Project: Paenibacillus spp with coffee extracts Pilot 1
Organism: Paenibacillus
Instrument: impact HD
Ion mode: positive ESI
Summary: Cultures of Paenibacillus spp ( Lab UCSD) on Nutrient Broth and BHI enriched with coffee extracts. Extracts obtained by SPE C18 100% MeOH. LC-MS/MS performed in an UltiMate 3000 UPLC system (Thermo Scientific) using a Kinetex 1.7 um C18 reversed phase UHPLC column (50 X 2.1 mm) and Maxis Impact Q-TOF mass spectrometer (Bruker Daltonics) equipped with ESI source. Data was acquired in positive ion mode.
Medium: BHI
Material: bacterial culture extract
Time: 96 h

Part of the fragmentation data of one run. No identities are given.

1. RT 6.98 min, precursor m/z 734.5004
661.4508: 12
690.4725: 100
690.9747: 83
691.4760: 40
691.9767: 12
731.4888: 26
731.8229: 30
732.1572: 23
732.4897: 12
734.5004: 67

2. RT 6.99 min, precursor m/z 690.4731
157.0935: 1
690.4731: 100

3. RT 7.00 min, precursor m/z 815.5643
117.0559: 1
690.4732: 2
690.9744: 1
691.4756: 1
785.5356: 1
786.0378: 1
786.5427: 5
787.0444: 3
787.5461: 1
815.5641: 100

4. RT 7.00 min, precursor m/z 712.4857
157.0933: 1
663.4439: 1
663.7759: 1
682.7842: 1
683.1229: 1
683.4510: 1
688.1223: 1
688.4567: 1
701.4671: 1
712.4854: 100

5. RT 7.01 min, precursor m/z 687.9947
99.0425: 15
157.0931: 64
215.1420: 17
669.4495: 43
669.9506: 30
684.4711: 75
684.9738: 100
685.4662: 47
685.9767: 15
686.4421: 25

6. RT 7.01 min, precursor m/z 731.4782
690.4725: 100
690.9742: 79
691.4757: 40
691.9776: 13
692.4769: 3
701.4643: 3
701.9642: 3
728.4981: 4
729.0024: 3
731.4883: 19

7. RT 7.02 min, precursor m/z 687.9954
99.0428: 17
157.0934: 71
215.1419: 21
669.4495: 53
669.9505: 41
684.4710: 79
684.9742: 100
685.4465: 50
685.4686: 55
686.4415: 27

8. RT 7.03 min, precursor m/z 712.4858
157.0927: 2
648.7681: 1
653.7630: 1
682.7885: 2
683.1230: 2
683.4575: 1
701.4618: 2
701.9670: 1
709.4324: 1
712.4859: 100

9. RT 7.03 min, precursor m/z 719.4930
690.4730: 41
690.9741: 26
691.4762: 9
691.9779: 2
697.4670: 1
716.8124: 7
717.1462: 9
717.4813: 6
717.8145: 3
719.4941: 100

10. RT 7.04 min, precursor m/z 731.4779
690.4724: 100
690.9742: 77
691.4758: 38
691.9761: 11
692.4775: 2
701.4627: 2
728.4918: 3
731.4885: 15

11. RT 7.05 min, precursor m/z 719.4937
157.0938: 1
690.4727: 23
690.9743: 15
691.4763: 4
691.9768: 1
716.8123: 5
717.1465: 7
717.4799: 4
717.8160: 2
719.4941: 100

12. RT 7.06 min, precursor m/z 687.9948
99.0421: 28
157.0935: 100
215.1414: 25
669.4494: 65
669.9507: 51
670.4515: 21
684.4724: 69
684.9735: 92
685.4433: 70
686.4398: 40

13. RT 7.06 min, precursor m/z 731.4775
690.4725: 100
690.9737: 84
691.4749: 40
691.9774: 11
692.4762: 3
701.4645: 3
701.9674: 2
728.4990: 3
729.0016: 2
731.4882: 16

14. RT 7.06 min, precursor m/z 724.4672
690.4728: 100
690.9745: 84
691.4756: 42
691.9763: 15
720.4969: 12
720.9991: 53
721.4999: 22
722.1455: 6
722.4814: 9
722.8139: 5

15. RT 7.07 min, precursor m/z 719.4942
157.0938: 1
690.4728: 11
690.9739: 7
691.4745: 2
691.9783: 1
716.8115: 4
717.1473: 5
717.4806: 4
717.8157: 2
719.4943: 100

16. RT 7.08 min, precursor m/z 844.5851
690.4738: 3
690.9750: 2
719.9937: 2
814.5544: 3
815.0566: 2
815.5634: 43
816.0666: 32
816.5674: 12
817.0698: 3
844.5851: 100

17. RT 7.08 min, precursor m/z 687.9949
99.0419: 20
157.0935: 72
215.1422: 21
663.7745: 17
669.4504: 50
669.9495: 39
684.4698: 58
684.9742: 57
685.4373: 100
686.4408: 51

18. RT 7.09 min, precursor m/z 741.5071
682.7872: 1
683.1219: 2
689.4626: 1
690.4756: 1
712.4828: 1
716.8105: 5
717.1456: 6
717.4813: 3
717.8143: 1
741.5073: 100

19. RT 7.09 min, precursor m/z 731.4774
690.4730: 100
690.9751: 84
691.4760: 42
691.9778: 13
692.4806: 4
702.1316: 3
702.4714: 4
728.4987: 6
728.9966: 4
731.4864: 22

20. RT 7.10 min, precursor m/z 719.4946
157.0929: 1
690.4724: 4
690.9749: 2
691.4753: 1
716.8118: 3
717.1469: 5
717.4811: 3
717.8144: 1
719.4944: 100

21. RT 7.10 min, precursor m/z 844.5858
719.4941: 2
719.9949: 2
785.1979: 1
814.5518: 2
815.0563: 2
815.5645: 21
816.0657: 17
816.5668: 7
817.0666: 2
844.5857: 100

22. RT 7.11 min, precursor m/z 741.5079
157.0937: 1
682.7892: 1
683.1226: 1
716.8140: 4
717.1475: 4
717.4808: 2
717.8171: 1
738.4612: 1
739.1371: 1
741.5081: 100

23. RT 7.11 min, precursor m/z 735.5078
690.4727: 5
690.9738: 19
691.4760: 13
691.9788: 4
717.1492: 4
731.8220: 8
732.1570: 10
732.4889: 6
732.8197: 3
735.5078: 100

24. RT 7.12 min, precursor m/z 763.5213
690.4724: 23
690.9756: 19
691.4769: 9
717.1472: 5
719.4940: 100
719.9962: 85
720.4979: 42
720.9991: 13
761.1708: 5
763.5220: 82

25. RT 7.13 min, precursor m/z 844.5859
719.4943: 2
719.9965: 2
784.8631: 1
785.1969: 1
799.8713: 1
814.5543: 2
815.5646: 11
816.0665: 7
816.5686: 3
844.5859: 100

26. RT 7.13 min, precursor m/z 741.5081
157.0933: 1
683.1205: 1
683.4555: 1
716.8115: 4
717.1470: 4
717.4810: 2
717.8174: 1
730.4859: 1
738.4579: 1
741.5081: 100

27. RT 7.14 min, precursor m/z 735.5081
690.9750: 7
691.4766: 5
716.8130: 2
717.1454: 5
717.4809: 2
731.8204: 7
732.1530: 8
732.4901: 6
733.1194: 2
735.5081: 100

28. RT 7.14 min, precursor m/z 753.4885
719.4943: 100
719.9960: 90
720.4977: 45
720.9984: 17
750.0198: 12
750.5165: 6
750.8358: 32
751.1715: 43
751.5050: 30
751.8382: 16

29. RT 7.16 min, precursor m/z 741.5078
157.0941: 2
682.7866: 1
712.4786: 1
716.8126: 3
717.1452: 3
717.4815: 2
717.8132: 1
730.4818: 1
738.8009: 1
741.5074: 100

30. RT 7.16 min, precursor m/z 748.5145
702.4672: 2
702.8056: 1
719.4937: 52
719.9957: 33
720.4977: 10
720.9991: 2
746.1637: 2
746.4971: 2
746.8250: 2
748.5151: 100

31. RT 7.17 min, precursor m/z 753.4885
719.4939: 100
719.9954: 89
720.4972: 49
720.9983: 17
750.0198: 21
750.5193: 8
750.8361: 28
751.1706: 34
751.5046: 26
751.8381: 13

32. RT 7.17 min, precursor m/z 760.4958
702.1383: 4
702.4717: 4
719.4940: 100
719.9953: 86
720.4974: 46
720.9987: 13
721.4968: 4
736.1594: 4
736.4963: 4
757.5172: 4

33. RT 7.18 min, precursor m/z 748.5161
157.0931: 1
702.1374: 1
702.4740: 1
719.4945: 29
719.9964: 18
720.4984: 6
720.9995: 1
746.1654: 1
746.4942: 1
748.5161: 100

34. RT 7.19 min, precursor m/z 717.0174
99.0425: 23
157.0935: 93
206.1166: 24
215.1419: 22
698.4727: 31
698.9734: 31
713.4940: 86
713.9941: 100
714.4958: 51
714.9951: 22

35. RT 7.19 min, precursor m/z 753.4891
719.4951: 100
719.9968: 84
720.4982: 47
720.9991: 16
750.0208: 39
750.5210: 15
750.8356: 26
751.1720: 34
751.5067: 24
751.8402: 12

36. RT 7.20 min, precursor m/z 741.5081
157.0940: 5
215.1415: 2
716.8127: 4
717.1473: 4
717.4804: 3
721.8168: 2
730.4821: 2
730.9904: 2
738.4592: 3
741.5067: 100

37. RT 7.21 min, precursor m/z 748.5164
157.0935: 1
702.4744: 1
719.4949: 15
719.9961: 10
720.4985: 3
720.9996: 1
746.4972: 1
748.5164: 100

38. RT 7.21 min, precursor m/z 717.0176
99.0423: 28
157.0931: 90
206.1159: 23
215.1426: 21
698.4714: 39
698.9710: 34
713.4962: 74
713.9951: 100
714.4990: 44
715.4692: 21

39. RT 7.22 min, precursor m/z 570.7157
184.8640: 1
570.7156: 100

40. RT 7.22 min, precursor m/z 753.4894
719.4944: 100
719.9963: 90
720.4979: 45
721.0005: 16
749.5206: 25
750.0203: 84
750.5212: 34
750.8368: 30
751.1708: 40
751.5050: 28

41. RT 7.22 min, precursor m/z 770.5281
157.0930: 1
718.4893: 2
719.4914: 2
719.9947: 2
741.5039: 1
750.8364: 3
751.1677: 3
751.5038: 2
767.4784: 2
770.5283: 100

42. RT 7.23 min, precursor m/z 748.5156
157.0935: 1
719.4943: 7
719.9955: 5
720.4964: 1
746.4979: 1
748.5153: 100

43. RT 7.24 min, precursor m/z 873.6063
748.5151: 3
749.0169: 3
819.2170: 2
843.5800: 2
844.0804: 2
844.5856: 39
845.0864: 31
845.5894: 13
846.0930: 3
873.6065: 100

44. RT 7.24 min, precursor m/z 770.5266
157.0943: 1
721.4771: 1
721.8186: 1
722.1483: 1
750.8342: 2
751.1666: 2
751.5023: 1
767.1467: 1
767.4803: 1
770.5272: 100

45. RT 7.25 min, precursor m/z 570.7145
570.0450: 6
570.3778: 5
570.7148: 93
570.8993: 1
570.9653: 1
571.0486: 100

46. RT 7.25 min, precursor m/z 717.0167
157.0936: 100
687.4570: 60
687.7952: 65
688.1329: 38
692.1201: 34
698.4706: 56
713.4906: 77
713.9963: 98
715.2191: 39
715.4788: 35

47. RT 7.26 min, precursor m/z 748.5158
157.0934: 1
719.4937: 2
719.9957: 1
746.1626: 1
748.5159: 100

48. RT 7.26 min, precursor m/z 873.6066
748.5140: 2
749.0177: 2
818.8813: 2
819.2165: 2
819.5519: 2
844.5858: 21
845.0864: 17
845.5880: 6
846.0878: 2
873.6058: 100

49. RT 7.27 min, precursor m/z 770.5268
157.0928: 1
712.4751: 1
721.4871: 2
721.8178: 2
722.1497: 1
750.8377: 1
751.1693: 1
767.1433: 1
767.4783: 2
770.5270: 100

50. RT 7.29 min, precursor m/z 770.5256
157.0931: 1
707.1377: 1
712.1426: 1
721.4844: 2
721.8173: 2
722.1527: 2
750.8327: 1
751.1721: 1
767.4820: 2
770.5256: 100

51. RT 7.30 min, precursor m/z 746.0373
157.0933: 69
215.1416: 20
721.4853: 42
721.8176: 51
722.1533: 32
727.4890: 18
742.5138: 95
743.0163: 100
743.5181: 62
744.0200: 19

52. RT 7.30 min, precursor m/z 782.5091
721.4847: 4
721.8160: 5
748.5150: 100
749.0157: 98
749.5182: 54
750.0194: 20
750.5198: 5
778.5401: 15
779.0392: 22
779.5412: 7

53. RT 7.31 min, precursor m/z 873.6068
748.5150: 3
749.0162: 2
749.5190: 1
818.8829: 2
819.2190: 2
819.5515: 1
844.5854: 5
845.0862: 4
845.5892: 2
873.6066: 100

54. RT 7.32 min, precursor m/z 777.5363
721.4822: 2
721.8174: 2
748.5157: 38
749.0175: 24
749.5187: 8
755.5086: 2
755.8410: 2
775.5189: 3
775.8514: 3
777.5370: 100

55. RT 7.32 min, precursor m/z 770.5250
157.0930: 2
685.4394: 1
712.1420: 1
712.4767: 1
721.4827: 3
721.8165: 4
722.1517: 2
740.8304: 1
741.4991: 1
770.5252: 100

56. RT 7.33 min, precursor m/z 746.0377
157.0933: 79
206.1160: 20
215.1420: 20
721.4842: 45
721.8191: 53
722.1541: 34
727.4928: 23
742.5142: 89
743.0175: 100
743.5175: 61

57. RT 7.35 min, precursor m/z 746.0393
99.0421: 27
157.0932: 73
177.0928: 24
721.4839: 53
721.8206: 63
722.1532: 35
727.4905: 26
742.5149: 98
743.0170: 100
743.5179: 49

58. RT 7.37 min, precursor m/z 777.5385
748.5171: 12
749.0189: 8
749.5187: 2
755.5089: 2
755.8456: 2
774.8574: 2
775.1917: 3
775.5225: 3
775.8552: 2
777.5386: 100

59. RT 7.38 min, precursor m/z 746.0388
157.0935: 88
215.1430: 32
721.4865: 80
721.8210: 78
722.1535: 39
742.5146: 82
743.0177: 100
743.5225: 44
744.2475: 27
744.5004: 27

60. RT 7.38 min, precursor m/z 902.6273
777.5376: 4
838.5685: 4
853.2423: 6
853.5742: 4
872.5953: 4
873.6085: 59
874.1100: 49
874.6120: 19
875.1117: 5
902.6290: 100

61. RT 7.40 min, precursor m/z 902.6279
777.5356: 3
838.5677: 3
838.8998: 3
853.5775: 3
872.5967: 3
873.6060: 43
874.1084: 31
874.6104: 14
875.1122: 3
902.6275: 100

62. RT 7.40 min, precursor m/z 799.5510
740.8309: 3
741.1656: 4
741.5000: 3
755.5079: 4
755.8424: 4
770.1863: 3
770.5222: 4
774.8528: 3
775.1898: 4
799.5511: 100

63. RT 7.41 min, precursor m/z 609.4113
589.3903: 1
590.0651: 6
590.3977: 6
590.7322: 3
591.0677: 1
606.0756: 1
609.4112: 100

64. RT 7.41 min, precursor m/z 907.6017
853.2439: 8
873.6069: 99
874.1096: 100
874.6108: 56
875.1120: 26
875.6138: 8
903.1333: 9
903.6324: 73
904.1335: 57
904.6356: 20

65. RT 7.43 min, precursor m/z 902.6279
777.5366: 4
778.0413: 3
838.2328: 2
838.5658: 4
838.8997: 3
853.5784: 2
873.6065: 26
874.1085: 21
874.6113: 8
902.6281: 100

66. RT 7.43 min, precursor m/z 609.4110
590.0627: 4
590.3969: 4
590.7308: 3
591.0649: 1
609.4106: 100

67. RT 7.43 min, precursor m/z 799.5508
740.8292: 6
741.1660: 6
741.5007: 4
755.5061: 4
755.8446: 3
770.5182: 2
774.8546: 4
775.1917: 5
775.5223: 5
799.5500: 100

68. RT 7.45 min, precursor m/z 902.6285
777.5352: 4
778.0390: 3
778.5408: 2
838.5665: 3
838.8993: 2
872.5939: 2
873.6078: 16
874.1091: 12
874.6099: 5
902.6284: 100

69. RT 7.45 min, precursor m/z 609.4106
590.0617: 2
590.4006: 2
590.7330: 1
609.4111: 100

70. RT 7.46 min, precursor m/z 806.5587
777.5371: 48
778.0382: 31
778.5408: 11
779.0430: 2
789.5317: 2
789.8658: 3
804.2073: 23
804.5433: 27
804.8771: 21
806.5589: 100

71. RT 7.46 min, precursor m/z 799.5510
740.8325: 7
741.1657: 10
741.5010: 7
741.8381: 4
755.5067: 4
774.8552: 7
775.1898: 9
775.5250: 6
775.8636: 3
799.5510: 100

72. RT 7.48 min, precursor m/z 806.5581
755.5114: 1
777.5374: 31
778.0390: 20
778.5402: 7
779.0443: 2
789.8656: 1
804.2062: 10
804.5413: 13
804.8757: 9
806.5586: 100

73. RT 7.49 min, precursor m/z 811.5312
777.5371: 100
778.0384: 90
778.5407: 53
779.0415: 19
807.5616: 28
808.0632: 40
808.5638: 15
808.8802: 16
809.2143: 21
809.5465: 19

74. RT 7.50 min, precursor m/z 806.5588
157.0937: 1
777.5378: 23
778.0386: 15
778.5407: 5
779.0443: 1
789.5329: 1
804.2083: 6
804.5419: 8
804.8754: 6
806.5583: 100

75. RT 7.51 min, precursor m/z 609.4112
608.7388: 6
609.0738: 6
609.4106: 87
609.7449: 100

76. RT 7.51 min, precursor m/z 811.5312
777.5366: 100
778.0389: 99
778.5399: 54
779.0409: 20
807.5610: 43
808.0630: 59
808.5626: 24
808.8800: 23
809.2129: 33
809.5478: 30

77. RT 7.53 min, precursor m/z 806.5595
157.0936: 1
775.5270: 1
775.8602: 1
777.5380: 12
778.0400: 8
778.5414: 2
804.2095: 4
804.5438: 4
804.8774: 4
806.5597: 100

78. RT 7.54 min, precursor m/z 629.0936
608.7348: 1
609.0752: 2
609.4110: 24
609.7477: 19
610.0798: 10
610.4150: 4
610.7524: 1
625.7511: 1
627.4133: 1
629.0937: 100

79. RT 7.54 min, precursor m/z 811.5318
777.5386: 67
778.0394: 70
778.5408: 39
807.5634: 74
808.0643: 100
808.5648: 36
808.8797: 40
809.2153: 58
809.5494: 45
809.8819: 28

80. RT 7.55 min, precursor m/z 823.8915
760.5137: 6
760.8467: 6
774.8564: 11
775.1920: 14
775.5239: 9
775.8590: 5
778.0386: 8
779.0405: 6
794.5391: 5
823.8901: 100

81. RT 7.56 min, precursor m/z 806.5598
157.0931: 1
775.5270: 1
777.5398: 5
778.0389: 3
778.5413: 1
804.2076: 2
804.5427: 2
804.8763: 2
806.5591: 100

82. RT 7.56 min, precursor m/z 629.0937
117.0564: 1
608.7373: 1
609.0721: 1
609.4116: 17
609.7448: 13
610.0785: 7
610.4142: 3
610.7466: 1
627.4120: 1
629.0934: 100

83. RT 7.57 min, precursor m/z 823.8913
760.1812: 5
760.5155: 6
765.5074: 5
774.8567: 13
775.1902: 15
775.5249: 11
794.2080: 5
794.5401: 6
794.8671: 6
823.8907: 100

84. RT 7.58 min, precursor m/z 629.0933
389.2434: 1
608.7397: 1
609.0753: 1
609.4111: 11
609.7454: 8
610.0809: 5
610.4160: 2
610.7506: 1
627.4125: 1
629.0937: 100

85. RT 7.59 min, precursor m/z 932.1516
807.0621: 4
872.2560: 5
872.5891: 8
872.9258: 6
902.6292: 41
903.1305: 35
903.6324: 16
904.1341: 5
930.6406: 8
932.1516: 100

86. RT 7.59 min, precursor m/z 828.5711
774.8561: 8
775.1910: 11
775.5273: 7
808.8819: 8
809.2158: 9
809.5463: 6
809.8862: 3
824.5602: 5
824.8923: 8
828.5718: 100

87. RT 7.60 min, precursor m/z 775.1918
721.8206: 3
726.1569: 3
726.4944: 4
750.8379: 4
751.1721: 5
751.5084: 4
771.5212: 3
772.0359: 3
773.5157: 4
775.1915: 100

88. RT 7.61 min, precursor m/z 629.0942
175.1071: 1
389.2439: 1
608.7399: 1
609.0765: 1
609.4117: 8
609.7458: 7
610.0801: 4
610.4146: 1
627.4197: 1
629.0936: 100

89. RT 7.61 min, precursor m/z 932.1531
806.5615: 6
807.0627: 4
872.5889: 6
872.9257: 4
902.6309: 24
903.1318: 22
903.6339: 9
906.6152: 4
930.6437: 10
932.1531: 100

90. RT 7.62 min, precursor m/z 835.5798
774.8578: 6
775.1923: 9
775.5256: 8
806.5603: 49
807.0608: 36
807.5632: 11
808.8799: 6
809.2160: 13
809.5513: 12
835.5809: 100

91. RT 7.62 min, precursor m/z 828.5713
774.8572: 10
775.1917: 12
775.5274: 7
808.8785: 14
809.2169: 14
809.5496: 9
809.8862: 5
824.5611: 6
824.8955: 9
828.5715: 100

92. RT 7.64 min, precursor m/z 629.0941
117.0562: 1
609.4117: 4
609.7460: 3
610.0806: 2
610.4159: 1
629.0945: 100

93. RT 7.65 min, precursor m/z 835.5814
774.8584: 4
775.1936: 5
806.5598: 31
807.0615: 22
807.5648: 8
808.8816: 4
809.2159: 10
809.5498: 7
809.8871: 4
835.5816: 100

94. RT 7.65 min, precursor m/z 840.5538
806.5594: 100
807.0616: 99
807.5627: 57
808.0643: 20
836.5845: 32
837.0869: 41
837.5870: 14
838.2283: 6
838.5674: 11
838.9022: 6

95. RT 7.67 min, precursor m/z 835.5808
774.8576: 3
775.1909: 3
806.5602: 23
807.0618: 17
807.5627: 5
808.8781: 4
809.2154: 8
809.5495: 7
809.8827: 3
835.5811: 100

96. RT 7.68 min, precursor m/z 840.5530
806.5593: 96
807.0618: 100
807.5631: 55
808.0646: 19
809.5482: 7
836.5836: 50
837.0867: 71
837.5865: 24
838.0878: 8
838.5672: 8

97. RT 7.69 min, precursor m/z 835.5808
774.8571: 2
775.1916: 2
806.5605: 16
807.0622: 11
807.5623: 4
808.8837: 2
809.2161: 7
809.5485: 5
809.8858: 3
835.5808: 100

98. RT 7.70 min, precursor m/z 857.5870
794.2048: 8
794.5400: 12
794.8758: 11
795.2106: 5
808.8820: 10
809.2146: 12
809.5490: 8
828.2309: 6
828.5635: 8
857.5899: 100

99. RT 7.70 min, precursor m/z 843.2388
794.2027: 8
794.5390: 7
794.8732: 5
806.5590: 100
807.0602: 91
807.5620: 46
808.0646: 15
808.5606: 4
823.8899: 3
843.2386: 69

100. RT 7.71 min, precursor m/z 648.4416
117.0561: 1
628.0845: 1
628.4200: 2
628.7592: 32
629.0930: 26
629.4287: 13
629.7618: 6
630.0919: 1
645.1085: 1
648.4409: 100

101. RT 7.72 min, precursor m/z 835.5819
157.0938: 1
779.8606: 1
806.5599: 7
807.0623: 5
807.5624: 2
808.8793: 2
809.2152: 4
809.5516: 4
809.8837: 2
835.5813: 100

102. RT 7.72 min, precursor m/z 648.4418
117.0557: 1
447.2885: 1
628.0859: 2
628.4203: 2
628.7589: 31
629.0933: 21
629.4277: 14
629.7625: 5
630.0962: 2
648.4419: 100

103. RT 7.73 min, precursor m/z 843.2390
794.2040: 9
794.5398: 12
794.8728: 8
795.2055: 5
806.5597: 77
807.0605: 70
807.5630: 40
808.0632: 12
813.8872: 4
843.2382: 100

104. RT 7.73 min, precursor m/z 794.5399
628.7562: 3
736.4927: 3
745.8381: 3
747.7433: 4
770.1838: 3
770.5196: 3
774.8589: 3
775.1902: 3
775.5248: 3
794.5394: 100

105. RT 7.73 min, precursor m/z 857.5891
794.2086: 10
794.5405: 11
794.8748: 10
808.8804: 5
809.2145: 7
809.5496: 7
828.2305: 6
828.5621: 7
828.8994: 7
857.5912: 100

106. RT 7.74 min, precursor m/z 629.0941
628.0880: 5
628.4214: 5
628.7592: 87
629.0931: 100
629.4277: 66

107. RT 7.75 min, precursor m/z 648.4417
313.1852: 1
628.0891: 1
628.4221: 1
628.7592: 21
629.0931: 16
629.4281: 11
629.7628: 4
630.0993: 1
646.7598: 1
648.4413: 100

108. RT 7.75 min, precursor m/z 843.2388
779.8619: 7
794.2031: 9
794.5388: 11
794.8740: 9
806.5590: 30
807.0627: 29
807.5620: 16
808.0627: 6
814.2188: 5
843.2389: 100

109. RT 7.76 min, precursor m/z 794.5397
629.0936: 3
736.4955: 3
741.1707: 3
745.5063: 3
745.8411: 4
747.7452: 3
747.9962: 4
770.5195: 3
770.8532: 3
794.5392: 100

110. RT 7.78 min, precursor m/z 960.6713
835.5812: 5
836.0829: 6
836.5828: 3
877.2647: 5
877.5980: 3
931.6500: 36
932.1521: 30
932.6542: 12
933.1575: 4
960.6710: 100

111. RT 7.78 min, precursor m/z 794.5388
740.8286: 3
745.8420: 4
746.1783: 2
747.7492: 3
747.9956: 3
765.1821: 2
770.1895: 3
770.5189: 5
770.8483: 3
794.5394: 100

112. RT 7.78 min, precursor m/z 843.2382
779.5271: 7
779.8657: 6
794.2055: 11
794.5397: 13
794.8735: 10
806.5607: 13
807.0602: 11
807.5616: 6
813.8840: 6
843.2372: 100

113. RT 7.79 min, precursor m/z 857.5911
794.2037: 9
794.5414: 14
794.8732: 10
795.2067: 8
809.2131: 6
828.2274: 12
828.5643: 18
828.8969: 13
829.2280: 6
857.5914: 100

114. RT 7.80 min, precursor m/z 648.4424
389.2400: 1
447.2840: 1
608.4162: 1
628.4230: 1
628.7601: 9
629.0943: 8
629.4283: 5
629.7658: 2
630.0961: 1
648.4418: 100

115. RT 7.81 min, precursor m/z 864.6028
835.5800: 41
836.0833: 30
836.5863: 10
842.9043: 8
843.2390: 10
843.5748: 7
862.2515: 27
862.5865: 33
862.9202: 29
864.6025: 100

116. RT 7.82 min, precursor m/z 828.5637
157.0940: 7
770.1835: 3
770.5242: 3
775.1929: 3
779.5266: 5
779.8635: 6
780.1959: 4
780.5303: 3
808.8851: 4
828.5634: 100

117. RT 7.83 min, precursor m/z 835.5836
157.0936: 1
779.5315: 1
779.8676: 1
780.2011: 1
813.5523: 1
813.8864: 1
814.2202: 1
833.5651: 1
833.8975: 1
835.5832: 100

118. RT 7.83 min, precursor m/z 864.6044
835.5825: 32
836.0847: 26
836.5878: 9
842.9064: 5
843.2381: 7
843.5743: 5
862.2548: 27
862.5882: 36
862.9216: 28
864.6041: 100
